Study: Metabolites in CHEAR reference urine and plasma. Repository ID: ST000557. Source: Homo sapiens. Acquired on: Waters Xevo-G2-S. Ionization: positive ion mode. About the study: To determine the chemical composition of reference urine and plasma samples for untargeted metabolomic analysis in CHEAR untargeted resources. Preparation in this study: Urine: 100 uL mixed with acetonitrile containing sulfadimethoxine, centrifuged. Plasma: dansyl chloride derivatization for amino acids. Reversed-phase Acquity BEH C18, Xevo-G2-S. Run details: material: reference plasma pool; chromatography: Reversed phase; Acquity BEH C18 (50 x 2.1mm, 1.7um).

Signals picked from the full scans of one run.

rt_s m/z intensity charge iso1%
18 144.977 2.2e2 - -
19 279.078 2.0e2 - -
25 279.093 2.4e2 - -
34 376.259 1.6e3 - -
39 311.079 4.7e4 - -
39 144.984 2.2e3 - -
39 312.066 3.7e2 - -
40 102.128 3.9e3 - -
40 111.020 1.4e3 - -
42 280.102 2.3e2 - -
46 311.085 5.6e2 - -
61 144.987 1.1e3 - -
62 146.982 4.4e2 - -
63 144.982 1.8e3 - -
63 146.973 2.4e2 - -
67 139.989 2.2e2 - -
78 102.130 5.8e2 1 15
93 144.984 2.2e3 - -
93 102.128 1.3e3 1 6
93 146.982 5.4e2 - -
93 103.960 2.6e2 - -
94 139.993 3.4e2 - -
94 284.909 2.3e2 - -
94 147.929 2.1e2 - -
95 131.541 2.5e2 - -
96 111.020 4.0e2 - -
97 139.988 4.8e2 - -
97 131.532 2.3e2 - -
98 104.108 8.4e2 - -
98 444.256 3.0e2 - -
98 444.218 2.1e2 - -
99 443.234 5.0e3 - -
99 445.248 2.4e2 - -
104 494.808 2.0e2 - -
105 171.152 2.2e2 1 18
106 144.981 4.0e2 - -
106 102.134 3.7e2 - -
108 243.281 2.7e2 - -
108 171.144 2.2e2 - -
109 242.285 4.7e3 1 13
111 537.536 3.1e2 - -
111 284.899 2.7e2 - -
112 475.323 3.6e2 - -
112 153.066 2.8e2 - -
112 565.567 2.3e2 - -
114 131.540 4.2e2 - -
114 130.049 2.6e2 - -
115 131.530 2.8e2 - -
116 131.535 6.2e2 - -
116 284.912 4.1e2 - -
117 132.532 4.5e2 - -
117 184.989 2.4e2 - -
120 279.091 1.5e3 - -
120 112.026 2.5e2 - -
122 811.639 1.6e3 - -
123 766.608 3.6e2 - -
123 787.002 2.6e2 - -
124 785.640 1.2e3 - -
124 794.645 3.5e2 - -
124 772.564 2.9e2 - -
124 835.604 2.3e2 - -
124 243.286 2.2e2 - -
125 810.651 1.5e3 - -
125 808.547 1.3e3 - -
125 808.631 1.0e3 1 66
125 794.596 8.6e2 - -
125 768.572 6.7e2 - -
125 807.625 6.0e2 - -
125 762.642 5.0e2 - -
125 766.562 4.8e2 - -
125 810.973 4.0e2 - -
125 781.596 3.6e2 - -
125 757.570 2.4e2 - -
125 793.590 2.3e2 - -
125 767.585 2.3e2 - -
125 792.590 2.1e2 - -
125 757.539 2.0e2 - -
126 784.936 1.5e3 1 19
126 813.621 6.7e2 - -
126 783.912 6.3e2 - -
126 788.565 4.8e2 - -
126 781.541 4.6e2 - -
126 812.668 4.6e2 - -
126 795.574 3.6e2 - -
126 812.555 2.9e2 - -
126 806.941 2.3e2 - -
126 811.946 2.2e2 - -
126 770.586 2.1e2 - -
126 772.621 2.1e2 - -
127 784.582 2.9e4 1 26
127 783.570 1.8e4 - -
127 787.648 2.4e3 - -
127 809.582 1.3e3 - -
127 796.624 6.0e2 - -
127 768.621 5.5e2 1 44
127 758.813 5.3e2 - -
127 788.672 5.0e2 - -
127 832.579 3.5e2 - -
127 772.580 3.4e2 - -
127 769.557 3.1e2 - -
127 744.558 2.4e2 - -
127 827.583 2.3e2 - -
127 789.662 2.3e2 - -
127 804.538 2.2e2 - -
127 770.571 2.2e2 - -
128 758.564 1.9e5 1 59
128 786.598 4.0e4 1 32
128 783.622 2.9e3 - -
128 761.636 2.7e3 - -
128 786.955 2.5e3 - -
128 780.553 1.7e3 - -
128 762.611 1.1e3 - -
128 762.582 1.1e3 - -
128 744.598 4.6e2 - -
128 758.798 3.6e2 - -
128 769.597 3.4e2 - -
128 796.566 2.7e2 - -
128 784.886 2.7e2 - -
128 782.976 2.7e2 - -
128 780.505 2.6e2 - -
128 795.642 2.5e2 - -
128 105.956 2.4e2 - -
128 814.635 2.2e2 - -
129 762.593 1.8e3 - -
129 798.601 5.3e2 - -
129 734.564 4.7e2 - -
129 824.602 3.4e2 - -
129 774.533 3.2e2 - -
129 800.595 3.1e2 1 80
129 732.527 2.8e2 - -
129 757.594 2.7e2 - -
130 146.981 1.6e3 - -
130 834.615 9.2e2 - -
130 794.625 7.1e2 - -
130 796.608 6.1e2 - -
130 770.606 4.3e2 - -
130 789.587 3.5e2 - -
130 800.577 3.3e2 - -
130 800.529 3.0e2 - -
131 782.566 6.2e4 - -
131 810.600 2.6e4 1 38
131 808.584 1.0e4 - -
131 806.572 7.1e3 1 44
131 782.925 4.8e3 1 21
131 812.619 3.0e3 1 35
131 809.599 1.9e3 - -
131 806.616 1.6e3 1 51
131 809.565 1.6e3 - -
131 807.541 1.2e3 - -
131 768.594 1.0e3 - -
131 766.572 9.2e2 1 39
131 780.575 7.4e2 1 65
131 812.677 7.0e2 - -
131 794.574 6.8e2 - -
131 836.605 5.3e2 - -
131 781.530 4.9e2 - -
131 742.584 3.8e2 - -
131 768.536 3.8e2 - -
131 809.536 3.0e2 - -
131 834.650 2.9e2 - -
131 145.137 2.9e2 - -
131 824.527 2.8e2 - -
131 813.669 2.8e2 - -
131 770.554 2.7e2 - -
132 760.580 9.2e4 1 22
132 758.916 4.4e4 1 56
132 759.262 4.3e3 1 75
132 756.557 1.1e3 - -
132 744.586 5.1e2 - -
132 785.667 4.7e2 - -
132 780.606 4.3e2 - -
132 800.550 4.0e2 - -
132 788.025 3.9e2 - -
132 794.558 2.8e2 - -
133 761.655 7.1e2 - -
133 798.547 6.2e2 - -
133 826.597 4.8e2 - -
133 756.500 3.1e2 - -
133 407.776 2.5e2 - -
133 408.752 2.1e2 - -
133 785.980 2.1e2 - -
134 279.096 1.5e3 - -
134 478.332 5.1e2 1 30
134 407.749 4.0e2 - -
135 91.507 4.8e2 - -
136 112.019 7.0e3 - -
136 113.018 8.7e2 - -
136 811.676 5.3e2 - -
136 284.914 2.9e2 - -
136 102.128 2.2e2 - -
137 111.156 1.8e3 - -
137 146.985 9.3e2 - -
137 731.570 3.2e2 - -
137 787.630 2.6e2 - -
138 703.580 2.8e3 - -
138 702.562 5.3e2 - -
138 165.993 4.7e2 - -
138 730.593 3.0e2 - -
138 280.103 2.5e2 - -
138 140.134 2.2e2 - -
138 132.536 2.2e2 - -
138 342.778 2.0e2 - -
139 111.021 2.7e4 - -
139 704.584 2.2e3 1 13
139 400.764 1.9e3 2 25
139 343.285 1.3e3 - -
139 701.580 8.2e2 - -
139 703.626 7.5e2 - -
139 343.793 5.8e2 - -
139 675.541 5.6e2 - -
139 379.228 4.9e2 - -
139 701.605 3.9e2 - -
139 186.982 3.4e2 - -
139 379.273 3.2e2 - -
139 185.001 3.1e2 - -
139 401.786 2.7e2 - -
139 393.763 2.5e2 - -
139 100.519 2.5e2 - -
139 90.002 2.3e2 - -
139 705.551 2.3e2 - -
140 139.989 1.6e4 1 3
140 100.511 1.3e3 - -
140 184.983 8.0e2 - -
140 378.239 6.3e2 - -
140 100.013 3.4e2 - -
140 98.962 3.4e2 - -
140 142.984 3.1e2 - -
140 435.304 2.7e2 - -
140 812.688 2.3e2 - -
141 111.522 1.6e3 - -
141 399.769 7.8e2 - -
141 112.521 7.6e2 - -
141 184.993 6.9e2 - -
141 343.304 5.4e2 - -
141 143.982 4.2e2 - -
141 112.157 2.4e2 - -
141 243.275 2.3e2 - -
141 401.246 2.1e2 - -
142 90.508 3.9e3 - -
142 99.513 3.1e3 - -
142 399.760 1.6e3 - -
142 701.555 1.2e3 - -
142 90.013 5.8e2 - -
142 399.785 5.7e2 - -
142 138.990 5.3e2 - -
142 378.747 4.7e2 - -
142 140.145 3.9e2 - -
142 91.008 2.4e2 - -
143 91.506 1.6e3 - -
143 243.289 7.2e2 - -
143 544.341 6.7e2 1 57
143 112.517 4.7e2 - -
143 99.012 3.8e2 - -
143 92.007 3.1e2 - -
143 92.505 2.4e2 - -
144 98.513 3.3e3 - -
144 311.173 7.0e2 - -
144 140.141 5.0e2 - -
144 545.331 3.4e2 - -
144 183.994 2.9e2 - -
144 139.964 2.2e2 - -
144 89.010 2.1e2 - -
144 180.996 2.1e2 - -
145 497.374 1.5e3 - -
145 310.172 1.4e3 - -
145 276.138 7.3e2 - -
145 276.633 6.5e2 - -
145 183.159 4.3e2 - -
145 510.352 4.1e2 - -
145 140.999 2.7e2 - -
145 184.073 2.2e2 - -
146 287.635 2.7e3 2 27
146 113.965 2.0e3 - -
146 138.996 1.0e3 - -
146 109.023 7.7e2 - -
146 296.664 7.1e2 - -
146 96.959 5.3e2 - -
146 537.336 4.3e2 - -
147 524.368 4.0e4 1 6
147 89.507 2.9e4 - -
147 182.986 1.6e4 1 2
147 141.959 1.3e4 - -
147 289.645 1.6e3 - -
147 204.124 1.3e3 - -
147 154.993 1.2e3 - -
147 523.361 1.0e3 - -
147 546.357 6.9e2 - -
147 288.662 4.8e2 - -
147 97.968 3.6e2 - -
147 596.267 3.5e2 - -
147 138.986 3.1e2 - -
147 143.973 3.0e2 - -
147 163.991 2.3e2 - -
147 135.988 2.1e2 - -
147 482.322 2.1e2 - -
148 496.336 1.4e5 1 7
148 496.622 3.1e4 - -
148 296.146 1.3e4 2 18
148 520.339 1.0e4 1 11
148 137.988 1.0e4 - -
148 275.643 2.2e3 - -
148 275.625 1.9e3 - -
148 90.008 1.7e3 - -
148 110.155 1.5e3 - -
148 96.962 9.8e2 - -
148 523.326 9.5e2 - -
148 88.510 8.4e2 - -
148 296.637 6.2e2 - -
148 498.326 4.7e2 - -
148 288.153 3.5e2 - -
148 478.313 2.4e2 - -
149 275.636 4.0e3 - -
149 110.521 1.7e3 - -
149 193.934 2.4e2 - -
151 110.021 2.6e4 - -
151 110.524 2.0e3 - -
151 109.017 3.9e2 - -
151 176.956 3.8e2 - -
151 287.987 2.1e2 - -
152 172.957 2.7e4 - -
152 242.284 1.3e4 - -
152 174.955 4.8e3 - -
152 131.929 6.1e2 - -
153 144.983 9.5e3 1 2
153 173.953 4.0e2 - -
153 229.156 2.2e2 - -
154 103.960 5.1e2 - -
154 105.956 4.2e2 - -
154 103.953 4.2e2 - -
154 131.533 2.1e2 - -
155 173.963 4.1e2 - -
155 133.066 2.5e2 - -
155 124.086 2.3e2 - -
156 171.154 2.2e2 - -
156 110.152 2.1e2 - -
158 279.093 7.4e2 - -
158 103.957 3.4e2 - -
158 170.967 2.6e2 - -
159 102.128 3.8e3 1 4
160 173.960 3.6e2 - -
164 124.091 2.0e2 - -
166 133.061 2.9e2 - -
167 170.958 2.2e2 - -
168 144.103 2.2e3 - -
168 139.987 2.2e2 - -
171 279.092 1.5e3 - -
172 118.087 6.8e3 - -
173 110.526 3.0e2 - -
175 162.113 1.1e4 - -
176 174.955 1.3e3 1 13
176 109.017 2.8e2 - -
177 244.993 3.7e2 - -
177 144.113 2.1e2 - -
178 114.067 1.6e4 - -
178 144.103 1.1e3 - -
179 90.506 3.2e2 - -
179 99.509 2.6e2 - -
179 103.058 2.1e2 - -
180 118.087 1.2e4 - -
180 111.021 1.5e3 - -
180 166.090 1.4e3 - -
180 174.946 5.1e2 - -
180 90.003 3.1e2 - -
180 141.983 2.6e2 - -
180 183.156 2.2e2 - -
181 120.081 3.6e3 - -
181 144.983 9.9e2 - -
181 113.968 4.0e2 - -
181 154.998 2.3e2 - -
182 98.513 2.4e3 - -
182 242.285 1.2e3 - -
182 144.986 9.0e2 - -
182 150.021 7.3e2 - -
182 139.991 5.4e2 - -
182 146.982 3.9e2 - -
182 299.062 3.7e2 - -
182 298.560 2.7e2 - -
182 146.063 2.6e2 - -
182 138.514 2.4e2 - -
182 109.032 2.3e2 - -
182 132.104 2.1e2 - -
183 169.036 1.4e4 - -
183 137.988 2.6e3 - -
183 110.523 1.4e3 1 9
183 154.989 3.0e2 - -
183 167.977 2.8e2 - -
185 110.021 1.7e4 - -
185 188.071 8.6e3 1 3
185 182.986 5.5e3 1 6
185 89.507 3.6e3 - -
185 112.021 6.2e2 - -
185 90.011 3.6e2 - -
185 242.301 3.4e2 - -
186 141.959 3.7e3 - -
186 109.023 5.7e2 - -
186 99.014 3.8e2 - -
186 144.975 3.0e2 - -
187 298.063 2.0e3 - -
187 342.010 7.5e2 - -
187 113.964 4.9e2 - -
